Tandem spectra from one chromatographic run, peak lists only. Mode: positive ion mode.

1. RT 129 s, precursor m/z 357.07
266.9992  63%
267.9988  92%
268.9956  100%
269.9777  8%
270.9746  8%
285.0097  36%
286.0094  58%
287.0062  64%
340.0387  9%
341.0353  10%

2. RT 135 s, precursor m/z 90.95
54.8957  6%
73.0238  7%
78.9989  100%
79.0622  6%
79.9965  19%
83.9967  58%
88.0042  91%
89.0019  14%

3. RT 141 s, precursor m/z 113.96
53.9166  60%
56.0059  58%
57.0005  53%
66.9150  81%
87.0550  100%

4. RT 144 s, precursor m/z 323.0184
175.0024  1%
223.0390  1%
251.0340  14%
295.0238  18%
304.0242  30%
305.0277  5%
323.0187  100%

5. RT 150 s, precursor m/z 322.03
175.0021  2%
251.0338  10%
295.0235  13%
303.0399  10%
304.0239  100%
322.0346  11%

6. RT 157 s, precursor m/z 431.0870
413.0766  100%
414.0800  22%

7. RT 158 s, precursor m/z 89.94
68.9934  17%
72.0010  3%
77.9987  100%
78.0947  3%
78.9892  4%
78.9989  26%
82.9965  52%
83.9967  13%
87.0040  52%
88.0043  22%

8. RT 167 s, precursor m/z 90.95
59.0212  5%
68.9930  5%
78.9989  100%
79.9967  9%
83.9967  25%
88.0042  47%
89.0018  9%

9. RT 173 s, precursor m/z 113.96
51.0620  28%
67.9921  34%
72.9371  100%
73.8871  28%
84.0326  31%
87.0552  85%
96.0812  46%
96.0894  35%
105.9348  37%

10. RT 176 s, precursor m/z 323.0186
175.0022  1%
223.0388  1%
251.0339  15%
295.0237  19%
304.0242  24%
305.0276  4%
323.0187  100%

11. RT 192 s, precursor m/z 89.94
68.9934  26%
71.0060  3%
72.0445  4%
77.9987  100%
78.9990  14%
82.9964  58%
83.9967  11%
87.0040  57%
88.0040  11%

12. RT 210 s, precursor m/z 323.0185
175.0022  1%
223.0390  2%
251.0338  15%
295.0236  19%
304.0240  22%
305.0274  3%
323.0185  100%

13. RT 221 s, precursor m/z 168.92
105.9348  22%
119.9509  23%
120.0238  18%
123.0804  31%
127.0391  43%
127.9559  16%
150.9145  100%
151.0387  23%
151.0755  52%
151.1116  26%

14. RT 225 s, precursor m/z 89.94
68.9933  15%
71.0953  3%
77.9987  100%
82.9965  50%
84.9301  2%
85.0524  2%
87.0040  51%
88.0042  3%

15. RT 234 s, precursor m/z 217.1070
83.0854  2%
111.0441  6%
111.0804  4%
129.0547  1%
129.0699  3%
147.0805  2%
155.0703  100%
173.0809  46%
188.9846  1%
199.0965  46%

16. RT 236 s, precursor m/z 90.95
69.0831  6%
71.9267  6%
72.9370  10%
76.0066  5%
78.9989  100%
79.9966  10%
81.0616  5%
83.9967  38%
84.8843  5%
88.0042  72%

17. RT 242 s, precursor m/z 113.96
60.0851  29%
70.0948  31%
72.9370  100%
87.0553  58%
93.0155  26%
96.0807  60%
96.9949  34%
105.1086  27%
105.9349  36%
109.0732  33%

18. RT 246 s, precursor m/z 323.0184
175.0022  1%
223.0388  1%
251.0338  15%
295.0236  19%
304.0240  20%
305.0274  3%
323.0185  100%

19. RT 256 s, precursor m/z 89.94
52.9102  3%
56.9498  3%
63.0077  3%
68.9933  14%
77.9987  100%
78.9989  10%
82.9965  56%
83.9967  4%
87.0040  53%
88.0042  8%

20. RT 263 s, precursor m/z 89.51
68.9934  18%
71.1022  2%
72.0444  5%
77.0010  3%
77.9987  100%
80.0722  2%
80.9552  3%
82.9965  51%
85.9089  3%
87.0040  55%

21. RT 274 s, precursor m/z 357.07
266.9992  46%
267.9986  51%
268.9956  100%
269.9776  4%
270.9747  7%
285.0097  29%
286.0093  34%
287.0061  65%
340.0387  5%
341.0352  10%

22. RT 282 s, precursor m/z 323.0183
120.0236  1%
175.0023  1%
223.0389  1%
251.0339  15%
295.0237  19%
304.0241  18%
305.0275  3%
323.0186  100%

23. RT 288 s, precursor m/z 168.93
91.9553  5%
119.9510  20%
119.9754  7%
120.0237  100%
123.0805  10%
127.0390  15%
127.9562  7%
150.9145  58%
151.0754  8%
151.1112  6%

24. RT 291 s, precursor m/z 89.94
51.9960  3%
68.9933  15%
72.0443  4%
77.9987  100%
78.9988  5%
82.9964  58%
87.0040  67%
88.0043  4%

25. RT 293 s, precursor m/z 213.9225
119.9510  7%
120.0236  36%
141.0005  4%
158.0271  34%
195.1311  3%
195.9121  100%
196.0872  2%
197.0949  8%
197.1105  2%
213.9227  58%

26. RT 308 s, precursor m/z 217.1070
83.0855  2%
111.0440  7%
111.0805  4%
129.0547  1%
155.0703  100%
173.0808  48%
175.8792  1%
199.0965  47%
199.9054  1%

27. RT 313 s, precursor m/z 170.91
115.0352  12%
121.8635  10%
124.0063  19%
125.0958  17%
152.8634  19%
152.9035  100%
153.0908  32%
153.1276  18%
153.9113  18%

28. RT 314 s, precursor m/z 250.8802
152.9024  2%
169.9301  100%
187.9405  4%
222.9365  6%
231.8620  58%
232.8699  46%
233.8198  5%
236.8944  1%
240.9472  6%
250.8805  78%

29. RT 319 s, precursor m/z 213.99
79.9963  4%
141.0006  16%
147.1461  4%
158.0271  100%
173.8532  4%
180.9101  7%
195.0874  5%
196.0709  7%
196.0917  11%
197.0950  9%

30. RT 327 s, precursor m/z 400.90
222.9566  1%
302.9237  100%
320.9342  40%
382.8903  14%

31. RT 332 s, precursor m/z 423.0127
171.0492  54%
173.0471  27%
296.0336  3%
298.0310  8%
324.8802  21%
324.9047  6%
351.2191  1%
355.8897  3%
404.8468  100%
404.9229  2%

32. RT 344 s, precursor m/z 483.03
233.0977  13%
312.7137  4%
313.0551  7%
358.1120  100%
395.8352  7%
409.8498  7%
427.8582  5%
434.2703  16%
437.9373  5%
477.2831  16%

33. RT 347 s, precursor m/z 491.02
365.0856  8%
373.9781  16%
392.8929  24%
392.9113  35%
393.0295  84%
445.8276  42%
445.9482  12%
445.9992  100%
472.8455  14%
472.9954  14%

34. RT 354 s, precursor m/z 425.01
173.0469  11%
326.9275  26%
344.9378  42%
353.0438  16%
384.0665  36%
385.0683  5%
397.0339  17%
406.8355  100%
406.8945  21%
407.0874  22%

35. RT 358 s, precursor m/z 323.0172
86.9799  1%
153.9978  1%
158.0872  1%
251.0336  14%
280.1709  1%
295.0235  22%
296.0248  2%
304.0240  44%
305.0274  40%
323.0185  100%

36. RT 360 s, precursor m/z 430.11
342.0169  5%
367.0924  6%
385.1030  100%
386.0676  4%
386.8376  5%
404.8467  3%
411.0611  9%
412.0454  16%
413.0475  4%
413.0779  5%

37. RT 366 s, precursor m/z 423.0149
117.8343  3%
171.0492  33%
173.0472  17%
298.0303  4%
324.8801  18%
381.8550  6%
403.4600  3%
404.8469  100%
405.8372  6%
406.0345  18%

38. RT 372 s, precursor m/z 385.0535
114.0485  3%
164.1202  3%
175.0027  15%
261.8042  3%
337.9288  3%
363.0226  3%
366.7560  3%
367.0645  9%
367.0920  9%
368.0765  100%

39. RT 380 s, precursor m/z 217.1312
58.0646  8%
94.8567  7%
155.0703  100%
173.0809  44%
174.9986  7%
176.0710  7%
180.1412  7%
189.0867  9%
199.0715  9%
199.0967  52%

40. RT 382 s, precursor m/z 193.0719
133.0397  3%
150.0300  3%
150.0663  36%
165.0772  16%
166.0611  17%
174.1489  1%
176.0454  100%

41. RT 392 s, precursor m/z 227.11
74.0963  20%
83.9159  6%
106.9528  6%
110.0719  8%
156.0766  9%
158.1256  6%
173.0787  5%
209.0922  10%
209.1035  31%
209.1651  100%

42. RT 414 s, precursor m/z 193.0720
120.0236  3%
133.0397  3%
148.0506  4%
150.0300  2%
150.0662  29%
165.0772  12%
166.0611  43%
174.1490  2%
176.0454  100%
193.0720  26%

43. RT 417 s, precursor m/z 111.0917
58.9859  66%
65.8915  62%
78.9987  87%
88.0042  100%
90.0119  74%
99.0033  76%

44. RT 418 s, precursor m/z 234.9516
120.0236  25%
138.0343  3%
162.1026  1%
166.0613  2%
179.1067  4%
216.9209  2%
216.9413  67%
216.9755  2%
217.9139  1%
234.9518  100%

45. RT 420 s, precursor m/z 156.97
85.0397  3%
110.0713  62%
111.0747  7%
113.9638  16%
113.9973  11%
119.9511  3%
120.0237  51%
123.0025  15%
138.0342  7%
138.9638  100%

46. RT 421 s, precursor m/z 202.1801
108.0443  6%
119.9510  4%
120.0237  100%
138.0342  14%
146.1176  17%
158.9861  7%
183.9646  5%
184.0186  17%
184.0300  23%
184.9651  5%

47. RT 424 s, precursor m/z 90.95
58.0648  8%
62.9284  6%
68.9611  6%
71.0311  7%
71.9415  6%
77.0544  8%
77.9986  12%
78.9989  100%
83.9967  36%
88.0042  68%

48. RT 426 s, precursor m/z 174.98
118.0080  30%
120.0237  100%
132.9908  18%
136.0186  15%
138.0341  16%
156.1384  12%
157.0078  10%
157.0190  7%
157.1086  9%
158.0925  16%

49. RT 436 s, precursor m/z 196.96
98.9842  100%
120.0236  26%
136.0507  10%
152.9037  3%
154.0610  9%
158.9635  4%
168.9194  4%
170.9140  13%
180.0404  74%
180.9098  11%

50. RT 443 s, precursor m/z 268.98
120.0237  71%
156.0769  12%
184.9791  28%
197.9250  14%
202.9901  10%
250.9421  16%
251.1500  13%
251.9673  57%
252.9645  100%
268.9784  49%

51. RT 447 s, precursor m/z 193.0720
133.0397  2%
148.0506  1%
150.0300  2%
150.0662  30%
165.0772  13%
166.0611  38%
176.0454  100%
193.0720  6%

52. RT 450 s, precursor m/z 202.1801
62.0600  12%
84.0807  6%
108.0444  5%
120.0236  9%
123.1169  18%
128.1071  4%
146.1177  100%
184.1696  10%
192.9220  6%
202.1802  35%

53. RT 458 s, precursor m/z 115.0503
69.0700  53%
71.9968  36%
73.8852  40%
74.9978  37%
85.0397  100%
94.9949  51%
97.0643  49%
102.8957  42%

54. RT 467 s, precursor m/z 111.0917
53.0801  35%
61.9329  38%
63.9696  39%
65.9015  32%
76.0488  35%
78.9988  46%
79.9742  37%
99.0032  100%
100.0032  51%
101.1208  39%

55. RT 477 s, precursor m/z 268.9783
120.0236  33%
136.0620  18%
184.9791  18%
197.9250  50%
225.9560  17%
250.9151  20%
251.1504  39%
251.9674  47%
252.9644  100%
268.9787  50%

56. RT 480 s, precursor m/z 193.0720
133.0397  3%
148.0506  1%
150.0300  3%
150.0662  32%
165.0771  13%
166.0610  36%
176.0453  100%
193.0719  12%

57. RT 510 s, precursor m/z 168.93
119.9510  36%
120.0236  56%
123.9481  100%
124.9420  46%
127.0388  27%
140.9748  50%
141.0660  100%
150.9144  89%
150.9593  63%
151.0760  21%

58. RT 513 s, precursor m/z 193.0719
111.9993  5%
121.0046  3%
133.0396  3%
150.0300  3%
150.0662  32%
150.9546  2%
165.0771  13%
166.0610  38%
176.0453  100%
193.0719  25%

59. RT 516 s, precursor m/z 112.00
52.0343  84%
73.9465  83%
75.0531  100%
78.9734  98%
81.9785  88%
92.8852  99%

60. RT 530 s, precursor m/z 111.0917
55.0259  74%
61.9683  84%
63.0340  95%
77.9988  90%
82.0371  100%
90.9810  83%
92.0272  89%
101.1396  79%
102.9026  87%
108.0669  85%

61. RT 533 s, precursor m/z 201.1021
94.0650  1%
108.0443  37%
184.0757  4%
201.1021  100%

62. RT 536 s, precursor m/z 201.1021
80.0494  1%
94.0651  1%
108.0444  43%
184.0757  4%
201.1022  100%

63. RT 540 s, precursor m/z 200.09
80.0494  1%
94.0652  2%
108.0444  100%
184.0757  10%

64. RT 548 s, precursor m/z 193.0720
111.9993  1%
133.0397  2%
149.9548  1%
150.0300  2%
150.0662  25%
162.9502  3%
165.0771  10%
166.0611  56%
176.0453  100%
193.0719  8%

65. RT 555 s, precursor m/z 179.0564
119.0239  4%
119.0856  2%
120.0237  1%
121.0649  1%
136.0506  90%
137.1072  1%
139.1230  1%
151.9667  1%
161.0961  3%
162.0298  100%

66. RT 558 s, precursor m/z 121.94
57.9071  51%
84.8842  56%
100.0030  53%
104.0087  100%
113.0504  62%
120.0236  100%

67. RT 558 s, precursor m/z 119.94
50.9805  36%
74.0599  100%
87.9663  45%
111.0730  42%
112.1157  42%

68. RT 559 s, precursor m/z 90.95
51.9140  24%
55.9324  24%
78.9989  100%
80.0096  29%
88.0042  99%

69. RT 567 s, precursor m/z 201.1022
94.0651  1%
108.0444  35%
129.0659  1%
159.9454  1%
184.0758  4%
201.1022  100%

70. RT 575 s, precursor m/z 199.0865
154.0652  5%
170.9140  1%
171.0917  27%
181.0759  4%
182.0600  49%
182.0835  2%
183.0677  2%
199.0865  100%

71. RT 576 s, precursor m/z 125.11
64.9682  28%
97.0281  75%
97.0646  72%
97.1003  29%
102.8804  28%
107.0856  100%
120.0237  92%
125.1070  42%

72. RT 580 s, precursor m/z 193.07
131.9444  9%
149.9549  40%
150.0663  13%
162.9501  100%
165.0771  5%
165.9497  10%
166.0610  65%
174.9502  19%
176.0454  83%
193.0719  3%

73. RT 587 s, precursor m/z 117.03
53.9753  50%
57.8953  46%
58.0491  47%
63.0091  61%
74.0237  100%
78.0825  50%
92.1299  72%
95.0947  53%
98.9614  86%
99.0994  61%

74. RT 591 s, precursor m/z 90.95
57.9632  21%
62.9512  22%
64.0940  21%
72.9371  72%
78.9988  91%
81.9154  21%
83.9968  27%
88.0042  100%

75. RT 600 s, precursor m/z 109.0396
67.0542  72%
81.0447  35%
81.0699  44%
82.0287  100%
90.9477  65%
92.1102  28%
101.0527  57%

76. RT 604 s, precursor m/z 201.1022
94.0651  1%
108.0444  31%
134.8524  1%
159.9454  1%
172.0947  1%
172.0996  1%
183.0635  2%
184.0758  2%
191.9245  1%
201.1022  100%

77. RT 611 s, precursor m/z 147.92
84.0443  2%
103.0546  2%
119.0856  3%
119.9269  2%
129.9586  4%
130.0499  100%
135.9557  12%
136.9548  5%
140.9535  3%
144.9611  6%

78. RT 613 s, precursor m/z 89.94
52.9833  7%
60.0487  6%
68.8992  5%
68.9933  8%
72.0443  10%
77.9987  100%
78.9991  13%
82.9965  48%
87.0040  71%
88.0042  11%

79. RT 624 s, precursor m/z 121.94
78.8931  23%
87.0750  25%
89.0681  22%
92.0781  26%
95.0603  35%
103.9556  35%
113.0547  100%
113.9992  26%
119.9512  33%
120.0236  98%

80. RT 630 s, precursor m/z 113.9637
52.9093  43%
56.0393  39%
72.9372  100%
81.9247  55%
87.0789  46%
90.9030  51%
96.0447  85%
103.0908  49%
109.8992  49%

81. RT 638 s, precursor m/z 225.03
98.9841  21%
105.0335  100%
127.0504  21%
140.9768  56%
147.0442  88%
158.9874  36%
198.9801  65%
206.9165  17%
208.9758  44%
209.0396  45%

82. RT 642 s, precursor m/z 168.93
119.9507  31%
120.0236  36%
123.0803  41%
123.9482  72%
127.0391  71%
141.0660  100%
150.9144  53%
151.0754  39%
151.0868  42%
151.1121  32%

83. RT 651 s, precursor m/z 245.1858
100.1120  18%
117.1386  7%
198.9760  3%
209.1648  100%
210.1488  7%
227.1754  50%
228.1592  2%
245.1859  38%

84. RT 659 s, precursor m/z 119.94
51.0763  48%
53.0106  48%
55.9142  40%
74.0600  100%
83.8672  38%
84.9847  42%
100.8558  44%
107.0015  90%
116.0020  50%

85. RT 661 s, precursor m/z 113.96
61.9115  49%
68.0487  40%
70.0132  50%
72.9371  71%
77.0442  44%
87.0550  100%
95.0449  50%
96.0808  51%

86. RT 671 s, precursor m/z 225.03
98.9842  19%
105.0335  88%
127.0503  16%
140.9768  32%
147.0441  100%
158.9874  16%
181.9986  16%
198.9800  65%
208.9757  37%
209.0395  20%

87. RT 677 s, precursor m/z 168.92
120.0238  38%
123.0805  32%
123.9481  94%
125.9737  31%
127.0389  93%
141.0660  79%
150.9144  100%
151.0755  67%
151.0870  35%
151.1113  43%

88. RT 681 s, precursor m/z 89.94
50.9563  4%
54.0022  4%
68.9934  18%
76.9825  5%
77.8983  4%
77.9987  100%
78.9991  8%
82.9965  71%
87.0040  45%
88.0041  8%

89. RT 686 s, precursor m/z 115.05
75.0733  13%
86.1205  10%
95.0411  12%
97.0648  45%
97.0698  11%
101.0548  100%
109.0521  13%

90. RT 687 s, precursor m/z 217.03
111.0440  6%
111.0804  4%
126.0423  3%
127.0502  6%
154.0099  6%
155.0703  100%
173.0809  45%
175.8792  4%
198.9757  4%
199.0965  47%

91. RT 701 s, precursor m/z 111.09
76.3580  7%
83.0604  15%
90.4963  29%
90.5070  9%
93.0699  17%
94.0287  31%
99.5017  100%
99.5123  38%
101.5564  99%
108.5070  26%

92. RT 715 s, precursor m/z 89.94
55.9819  5%
67.0517  4%
68.9726  4%
68.9934  14%
73.9364  5%
77.9987  100%
78.9989  7%
82.9965  41%
87.0040  65%

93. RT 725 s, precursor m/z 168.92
120.0236  13%
123.0804  14%
123.9482  48%
125.9736  100%
127.0389  24%
136.0633  59%
141.0659  23%
150.9146  56%
151.0755  20%
152.0582  15%

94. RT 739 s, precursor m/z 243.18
123.1169  3%
173.1229  11%
186.1308  1%
193.1385  100%
196.9297  3%
215.1517  19%

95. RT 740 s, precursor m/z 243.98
123.1169  4%
154.9664  6%
173.1229  13%
193.1385  100%
197.9722  23%
199.9515  4%
215.1516  21%
215.9828  3%
225.9672  5%
243.9777  2%

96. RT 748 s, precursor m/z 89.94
68.9934  17%
71.9544  3%
74.0010  3%
77.9987  100%
78.8780  4%
78.9990  5%
80.9714  4%
82.9965  49%
87.0040  56%
88.0045  5%

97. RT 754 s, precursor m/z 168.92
119.9511  8%
123.0804  12%
123.9481  28%
125.9737  100%
127.0389  18%
136.0632  50%
141.0659  14%
150.9145  32%
151.0391  8%
151.0756  8%

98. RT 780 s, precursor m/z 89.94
55.0559  3%
68.9934  22%
69.8970  4%
72.0443  6%
77.9987  100%
82.9965  60%
87.0040  65%

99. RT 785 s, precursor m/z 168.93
72.0806  12%
120.0235  15%
123.0806  20%
123.9482  40%
125.9736  100%
127.0392  27%
136.0631  61%
141.0660  21%
150.9146  70%
151.0757  22%

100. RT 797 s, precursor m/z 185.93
140.9746  23%
141.9718  6%
141.9787  6%
153.9112  18%
167.9171  100%
167.9376  7%
169.9061  23%
171.9217  20%
181.9174  12%
185.9276  57%

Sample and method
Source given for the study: environmental samples
Acquired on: LTQ Orbitrap Velos Pro
Material: stream water
Time: day 14
Microcosm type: abiotic
Setting: Alex Branch stream
Treatment: DBNPA biocide
Health: hydraulic fracturing impacted
Data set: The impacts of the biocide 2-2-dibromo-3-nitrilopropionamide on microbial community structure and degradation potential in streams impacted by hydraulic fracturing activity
